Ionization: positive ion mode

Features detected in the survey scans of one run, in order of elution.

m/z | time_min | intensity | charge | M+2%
142.963 | 18.57 | 4.6e1 | - | -
135.945 | 18.57 | 3.1e1 | - | -
182.985 | 18.58 | 5.8e1 | - | -
157.030 | 18.58 | 6.1e0 | - | -
143.961 | 18.59 | 5.2e1 | - | -
193.926 | 18.59 | 5.2e1 | - | -
107.950 | 18.59 | 1.1e1 | - | -
184.980 | 18.59 | 2.4e1 | - | -
293.857 | 18.61 | 1.4e1 | - | -
385.825 | 18.61 | 1.0e1 | - | -
312.826 | 18.61 | 3.0e0 | - | -
100.513 | 18.62 | 6.1e0 | - | -
263.864 | 18.63 | 1.5e1 | - | -
139.024 | 18.64 | 1.8e1 | - | -
165.066 | 18.65 | 4.1e0 | - | -
101.050 | 18.65 | 1.3e1 | - | -
139.966 | 18.66 | 3.4e1 | - | -
125.991 | 18.66 | 3.0e0 | - | -
142.965 | 18.67 | 4.4e1 | - | -
552.757 | 18.67 | 3.0e0 | - | -
391.256 | 18.68 | 2.0e0 | - | -
100.929 | 18.70 | 1.8e1 | - | -
156.978 | 18.70 | 1.4e1 | - | -
744.701 | 18.70 | 2.0e0 | - | -
523.766 | 18.70 | 3.0e0 | - | -
146.932 | 18.71 | 2.0e1 | - | -
105.961 | 18.72 | 3.0e0 | - | -
303.883 | 18.73 | 1.0e1 | - | -
137.071 | 18.73 | 5.1e0 | - | -
311.860 | 18.74 | 6.1e0 | - | -
128.961 | 18.75 | 3.2e1 | - | -
313.054 | 18.76 | 3.0e0 | - | -
155.003 | 18.76 | 1.5e1 | - | -
490.794 | 18.76 | 4.1e0 | - | -
692.708 | 18.76 | 2.0e0 | - | -
111.025 | 18.77 | 2.0e1 | - | -
429.782 | 18.77 | 4.1e0 | - | -
330.951 | 18.77 | 2.0e0 | - | -
186.963 | 18.78 | 6.2e1 | - | -
503.759 | 18.78 | 4.1e0 | - | -
135.949 | 18.79 | 3.4e1 | - | -
113.961 | 18.80 | 4.4e1 | - | -
126.983 | 18.80 | 5.1e0 | - | -
118.946 | 18.81 | 6.7e1 | - | -
101.046 | 18.81 | 1.0e1 | - | -
115.966 | 18.81 | 5.1e0 | - | -
249.067 | 18.82 | 3.0e0 | - | -
146.934 | 18.83 | 2.9e1 | - | -
135.945 | 18.86 | 3.8e1 | - | -
136.958 | 18.86 | 8.1e0 | - | -
185.979 | 18.86 | 3.0e0 | - | -
381.866 | 18.88 | 4.1e0 | - | -
688.661 | 18.89 | 2.0e0 | - | -
107.955 | 18.90 | 2.1e1 | - | -
101.041 | 18.90 | 1.1e1 | - | -
106.990 | 18.91 | 5.1e0 | - | -
186.961 | 18.92 | 4.9e1 | - | -
140.991 | 18.92 | 1.1e1 | - | -
179.070 | 18.92 | 6.1e0 | - | -
455.756 | 18.92 | 4.9e0 | - | -
292.884 | 18.92 | 2.0e0 | - | -
201.004 | 18.92 | 6.1e0 | - | -
131.982 | 18.92 | 5.1e0 | - | -
128.961 | 18.93 | 1.8e1 | - | -
145.970 | 18.93 | 1.5e1 | - | -
165.069 | 18.93 | 7.1e0 | - | -
339.834 | 18.93 | 7.0e0 | - | -
439.215 | 18.93 | 2.0e0 | - | -
130.966 | 18.94 | 4.8e1 | - | -
164.953 | 18.94 | 9.1e0 | - | -
336.857 | 18.94 | 5.9e0 | - | -
114.968 | 18.95 | 1.6e1 | - | -
210.922 | 18.96 | 1.4e1 | - | -
221.053 | 18.96 | 6.1e0 | - | -
262.865 | 18.97 | 6.1e0 | - | -
159.974 | 18.98 | 1.6e1 | - | -
170.900 | 18.98 | 7.8e0 | - | -
304.829 | 18.99 | 3.0e0 | - | -
128.954 | 19.00 | 2.6e1 | - | -
111.029 | 19.00 | 2.0e1 | - | -
156.971 | 19.00 | 1.3e1 | - | -
112.966 | 19.01 | 6.1e0 | - | -
128.030 | 19.01 | 4.1e0 | - | -
111.964 | 19.01 | 3.0e0 | - | -
118.943 | 19.02 | 5.7e1 | - | -
140.948 | 19.02 | 5.1e0 | - | -
139.963 | 19.03 | 1.9e1 | - | -
159.967 | 19.03 | 1.8e1 | - | -
157.998 | 19.03 | 7.1e0 | - | -
107.948 | 19.05 | 1.6e1 | - | -
186.960 | 19.07 | 4.8e1 | - | -
107.961 | 19.07 | 1.8e1 | - | -
130.971 | 19.08 | 5.8e1 | - | -
111.971 | 19.08 | 3.0e0 | - | -
262.850 | 19.09 | 7.1e0 | - | -
128.943 | 19.10 | 1.7e1 | - | -
133.954 | 19.10 | 4.1e0 | - | -
117.933 | 19.11 | 2.1e1 | - | -
119.056 | 19.11 | 1.1e1 | - | -
100.935 | 19.11 | 9.2e0 | - | -
164.959 | 19.11 | 6.1e0 | - | -
122.934 | 19.11 | 4.1e0 | - | -
142.474 | 19.12 | 4.1e0 | - | -
143.112 | 19.12 | 2.0e0 | - | -
112.950 | 19.13 | 4.1e0 | - | -
102.095 | 19.13 | 3.0e0 | - | -
117.940 | 19.14 | 3.4e1 | - | -
105.955 | 19.14 | 5.1e0 | - | -
393.776 | 19.14 | 2.0e0 | - | -
100.952 | 19.14 | 4.5e0 | - | -
111.976 | 19.14 | 4.1e0 | - | -
247.865 | 19.15 | 5.1e0 | - | -
145.940 | 19.16 | 4.4e1 | - | -
154.958 | 19.17 | 1.2e1 | - | -
101.039 | 19.18 | 7.1e0 | - | -
111.030 | 19.19 | 2.1e1 | - | -
125.983 | 19.19 | 8.1e0 | - | -
308.886 | 19.19 | 5.3e0 | - | -
125.960 | 19.19 | 3.0e0 | - | -
135.942 | 19.20 | 5.9e1 | - | -
236.946 | 19.22 | 1.3e1 | - | -
163.943 | 19.23 | 2.8e1 | - | -
157.046 | 19.23 | 7.1e0 | - | -
105.979 | 19.23 | 3.0e0 | - | -
466.677 | 19.23 | 2.0e0 | - | -
161.011 | 19.24 | 5.1e0 | - | -
145.934 | 19.25 | 3.8e1 | - | -
151.956 | 19.25 | 1.2e1 | - | -
428.830 | 19.25 | 3.0e0 | - | -
135.946 | 19.26 | 5.0e1 | - | -
113.965 | 19.26 | 2.5e1 | - | -
198.900 | 19.26 | 4.1e0 | - | -
100.933 | 19.27 | 1.0e1 | - | -
119.049 | 19.27 | 9.1e0 | - | -
339.855 | 19.28 | 3.0e0 | - | -
130.028 | 19.29 | 4.1e0 | - | -
408.760 | 19.29 | 3.0e0 | - | -
186.964 | 19.30 | 4.7e1 | - | -
142.963 | 19.30 | 3.3e1 | - | -
276.870 | 19.30 | 4.8e0 | - | -
131.954 | 19.30 | 3.3e0 | - | -
101.051 | 19.30 | 1.0e1 | - | -
101.979 | 19.30 | 2.0e0 | - | -
130.968 | 19.31 | 5.7e1 | - | -
213.925 | 19.32 | 4.2e0 | - | -
137.050 | 19.33 | 3.0e0 | - | -
175.037 | 19.33 | 3.0e0 | - | -
107.953 | 19.36 | 2.8e1 | - | -
149.950 | 19.36 | 1.8e1 | - | -
439.795 | 19.36 | 2.0e0 | - | -
114.979 | 19.36 | 9.1e0 | - | -
116.945 | 19.36 | 5.1e0 | - | -
146.938 | 19.37 | 2.5e1 | - | -
149.955 | 19.38 | 2.2e1 | - | -
159.967 | 19.38 | 1.8e1 | - | -
139.015 | 19.38 | 1.3e1 | - | -
129.039 | 19.38 | 1.2e1 | - | -
131.960 | 19.38 | 7.1e0 | - | -
165.056 | 19.40 | 1.1e1 | - | -
147.056 | 19.40 | 5.1e0 | - | -
143.957 | 19.41 | 3.2e1 | - | -
142.964 | 19.41 | 2.1e1 | - | -
189.949 | 19.41 | 2.0e0 | - | -
135.950 | 19.42 | 5.0e1 | - | -
232.947 | 19.42 | 2.0e0 | - | -
100.928 | 19.43 | 7.1e0 | - | -
140.977 | 19.43 | 6.1e0 | - | -
161.958 | 19.44 | 5.1e0 | - | -
117.941 | 19.47 | 3.3e1 | - | -
131.975 | 19.47 | 4.1e0 | - | -
